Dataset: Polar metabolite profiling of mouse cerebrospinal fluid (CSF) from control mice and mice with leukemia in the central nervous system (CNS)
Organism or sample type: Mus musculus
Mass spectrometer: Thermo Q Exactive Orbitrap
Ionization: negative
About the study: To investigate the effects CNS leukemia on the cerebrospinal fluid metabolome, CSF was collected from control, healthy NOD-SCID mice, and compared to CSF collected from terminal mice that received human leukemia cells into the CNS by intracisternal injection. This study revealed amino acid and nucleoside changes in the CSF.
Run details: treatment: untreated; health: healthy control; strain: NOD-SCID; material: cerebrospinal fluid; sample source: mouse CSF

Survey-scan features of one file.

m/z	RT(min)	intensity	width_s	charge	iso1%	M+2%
379.069	8.28	7.5e5	4	-	-	-
181.062	8.28	7.2e5	13	-	-	-
231.032	8.28	7.0e5	12	-	-	-
132.030	8.28	7.0e5	49	-	-	-
148.062	8.28	6.7e5	14	-	-	-
130.051	8.28	6.4e5	19	-	-	-
191.056	8.28	6.1e5	8	-	-	-
458.087	8.28	5.8e5	3	-	-	-
185.987	8.28	4.4e5	6	-	-	-
86.025	8.30	4.4e6	24	-	-	-
204.051	8.30	3.6e6	32	-	-	-
394.081	8.30	3.2e6	11	1	25	-
126.020	8.30	2.5e6	38	-	-	-
223.065	8.30	1.4e6	11	-	-	-
232.046	8.30	1.2e6	10	-	-	-
387.057	8.30	8.4e5	30	-	-	-
139.051	8.30	7.4e5	11	-	-	-
166.015	8.30	5.2e5	10	-	-	-
173.046	8.30	5.1e5	6	-	-	-
243.051	8.30	4.5e5	8	-	-	-
155.018	8.33	2.4e6	36	-	-	-
249.062	8.33	1.3e6	13	-	-	-
142.051	8.33	8.3e5	24	-	-	-
89.007	8.33	6.7e5	24	-	-	-
102.028	8.33	6.4e5	14	-	-	-
125.036	8.33	5.9e5	27	-	-	-
386.095	8.33	5.6e5	10	-	-	-
320.063	8.33	5.1e5	12	-	-	-
365.013	8.33	4.7e5	6	-	-	-
181.072	8.35	5.3e6	13	-	-	-
366.087	8.35	2.3e6	12	-	-	-
123.056	8.35	2.0e6	73	-	-	-
269.962	8.35	7.5e5	7	-	-	-
325.095	8.35	5.9e5	8	-	-	-
138.002	8.35	5.8e5	10	-	-	-
287.052	8.35	4.8e5	11	-	-	-
334.876	8.35	4.4e5	11	-	-	-
228.052	8.35	4.3e5	10	-	-	-
248.046	8.38	1.3e6	9	-	-	-
273.062	8.38	1.2e6	14	-	-	-
112.040	8.38	6.2e5	22	-	-	-
122.025	8.38	5.5e5	27	-	-	-
107.999	8.38	5.1e5	11	-	-	-
451.091	8.38	4.2e5	6	-	-	-
76.970	8.38	4.2e5	6	-	-	-
249.042	8.40	4.6e6	11	1	12	-
364.992	8.40	3.3e6	5	-	-	-
350.975	8.40	2.4e6	4	-	-	-
276.988	8.40	1.4e6	5	-	-	-
426.938	8.40	1.3e6	5	-	-	-
558.998	8.40	1.2e6	4	-	-	-
321.985	8.40	9.1e5	5	-	-	-
260.993	8.40	8.8e5	5	-	-	-
371.019	8.40	4.6e5	11	-	-	-
219.051	8.41	3.6e6	11	-	-	-
373.070	8.41	3.6e6	8	1	25	-
109.041	8.41	3.5e6	14	-	-	-
345.075	8.41	3.1e6	9	-	-	-
162.969	8.41	1.5e6	8	-	-	-
121.041	8.41	1.4e6	22	-	-	-
323.043	8.41	1.4e6	13	-	-	-
217.048	8.41	1.2e6	10	-	-	-
184.025	8.41	1.2e6	13	-	-	-
282.976	8.41	7.3e5	9	-	-	-
261.073	8.41	7.2e5	14	-	-	-
344.079	8.41	7.1e5	6	-	-	-
271.960	8.41	6.9e5	12	-	-	-
224.763	8.41	6.2e5	7	-	-	-
239.020	8.41	5.2e5	8	-	-	-
491.106	8.41	5.0e5	5	-	-	-
267.015	8.41	4.9e5	10	-	-	-
241.036	8.41	4.5e5	5	-	-	-
276.073	8.41	4.4e5	10	-	-	-
356.055	8.41	4.3e5	6	-	-	-
401.037	8.43	5.3e5	10	-	-	-
80.917	8.43	2.3e6	14	-	-	-
78.919	8.43	2.2e6	13	-	-	-
157.062	8.43	1.8e6	10	-	-	-
213.982	8.43	1.6e6	48	-	-	-
403.111	8.43	1.5e6	7	1	31	-
244.949	8.43	1.3e6	11	-	-	-
280.978	8.43	8.9e5	5	-	-	-
140.919	8.43	7.4e5	8	-	-	-
146.018	8.43	6.6e5	8	-	-	-
383.047	8.43	6.5e5	5	-	-	-
403.052	8.43	6.3e5	8	-	-	-
375.085	8.43	6.0e5	8	-	-	-
297.047	8.43	5.7e5	11	-	-	-
387.068	8.43	5.4e5	6	-	-	-
357.047	8.43	5.3e5	19	-	-	-
184.062	8.43	4.9e5	11	-	-	-
376.090	8.43	4.7e5	5	-	-	-
245.044	8.46	1.3e6	5	-	-	-
226.013	8.46	9.1e5	7	-	-	-
366.971	8.46	5.3e5	10	-	-	-
307.034	8.48	5.5e5	11	-	-	-
163.031	8.49	4.1e6	19	-	-	-
291.084	8.49	3.6e6	19	-	-	-
167.021	8.49	2.8e6	13	-	-	-
211.001	8.49	2.2e6	11	-	-	-
103.000	8.49	1.5e6	8	-	-	-
339.064	8.49	1.2e6	25	-	-	-
222.765	8.49	1.0e6	4	-	-	-
546.958	8.49	1.0e6	14	-	-	-
275.013	8.49	9.7e5	4	-	-	-
250.057	8.49	9.3e5	11	-	-	-
367.089	8.49	9.3e5	8	-	-	-
276.988	8.49	9.0e5	3	-	-	-
331.054	8.49	8.3e5	8	-	-	-
419.064	8.49	5.8e5	5	-	-	-
229.959	8.49	5.2e5	5	-	-	-
321.985	8.49	4.9e5	3	-	-	-
381.048	8.49	4.9e5	3	-	-	-
398.967	8.49	4.3e5	3	-	-	-
586.992	8.49	4.2e5	5	-	-	-
418.996	8.51	1.5e6	22	-	-	-
315.036	8.51	7.6e5	14	-	-	-
365.013	8.51	7.3e5	6	-	-	-
275.054	8.51	6.1e5	6	-	-	-
224.940	8.51	6.0e5	6	-	-	-
322.078	8.51	5.0e5	11	-	-	-
364.042	8.51	4.8e5	5	-	-	-
363.094	8.51	4.7e5	6	-	-	-
355.069	8.51	4.4e5	5	-	-	-
349.040	8.54	4.0e6	16	1	21	-
515.035	8.54	3.8e6	13	1	24	-
229.976	8.54	3.1e6	56	-	-	-
506.981	8.54	2.0e6	11	-	-	-
246.062	8.54	2.0e6	8	-	-	-
351.056	8.54	1.5e6	6	-	-	-
325.024	8.54	1.3e6	6	-	-	-
367.100	8.54	1.3e6	7	-	-	-
391.001	8.54	1.2e6	10	-	-	-
371.029	8.54	1.1e6	14	-	-	-
292.087	8.54	7.6e5	5	-	-	-
331.088	8.54	7.3e5	5	-	-	-
91.700	8.54	7.0e5	8	-	-	-
306.903	8.54	6.4e5	8	-	-	-
278.928	8.54	5.4e5	8	-	-	-
353.019	8.56	1.9e6	8	-	-	-
517.051	8.56	8.7e5	11	1	15	-
135.023	8.57	5.4e6	17	-	-	-
431.050	8.57	3.9e6	6	1	9	-
316.991	8.57	3.6e6	10	1	4	-
185.009	8.57	2.2e6	24	-	-	-
329.062	8.57	2.2e6	11	-	-	-
212.057	8.57	1.8e6	14	-	-	-
301.078	8.57	1.1e6	6	-	-	-
315.020	8.57	1.1e6	6	-	-	-
293.069	8.57	8.3e5	16	-	-	-
433.100	8.57	7.4e5	8	-	-	-
351.015	8.57	7.2e5	6	-	-	-
407.084	8.57	6.6e5	8	-	-	-
247.027	8.57	6.1e5	5	-	-	-
369.047	8.57	5.8e5	8	-	-	-
310.086	8.57	5.5e5	3	-	-	-
262.920	8.57	5.2e5	6	-	-	-
163.080	8.59	2.9e6	13	-	-	-
135.020	8.59	2.8e6	11	-	-	-
394.009	8.59	2.2e6	6	-	-	-
351.003	8.59	1.7e6	9	-	-	-
216.954	8.59	1.6e6	14	-	-	-
338.078	8.59	1.6e6	10	-	-	-
396.972	8.59	1.2e6	3	-	-	-
255.028	8.59	8.9e5	11	-	-	-
343.089	8.59	8.1e5	8	-	-	-
276.988	8.59	8.1e5	5	-	-	-
232.046	8.59	8.0e5	5	-	-	-
310.057	8.59	6.7e5	3	-	-	-
374.073	8.59	6.3e5	3	-	-	-
398.095	8.59	6.2e5	5	-	-	-
326.073	8.59	6.0e5	5	-	-	-
374.113	8.59	5.6e5	13	-	-	-
315.093	8.61	1.3e6	7	-	-	-
226.018	8.61	5.8e5	6	-	-	-
263.058	8.62	4.9e6	25	1	19	-
321.046	8.62	4.9e6	18	1	14	-
155.012	8.62	4.5e6	17	-	-	-
163.034	8.62	3.3e6	6	-	-	-
355.052	8.62	3.1e6	19	1	19	16
343.015	8.62	1.9e6	10	-	-	-
343.034	8.62	1.8e6	12	-	-	-
157.009	8.62	1.7e6	6	-	-	-
279.069	8.62	1.5e6	14	-	-	-
314.026	8.62	1.4e6	7	-	-	-
342.021	8.62	1.4e6	15	-	-	-
262.062	8.62	1.2e6	5	-	-	-
489.057	8.62	1.2e6	11	-	-	-
279.073	8.62	8.3e5	10	-	-	-
329.052	8.62	7.6e5	14	-	-	-
261.073	8.62	6.6e5	6	-	-	-
333.083	8.62	6.6e5	8	-	-	-
493.101	8.62	6.5e5	5	-	-	-
325.067	8.62	6.4e5	8	-	-	-
371.009	8.62	6.2e5	5	-	-	-
411.079	8.62	5.7e5	5	-	-	-
222.765	8.62	5.6e5	6	-	-	-
318.083	8.62	5.6e5	5	-	-	-
345.067	8.62	5.4e5	6	-	-	-
346.078	8.62	5.2e5	6	-	-	-
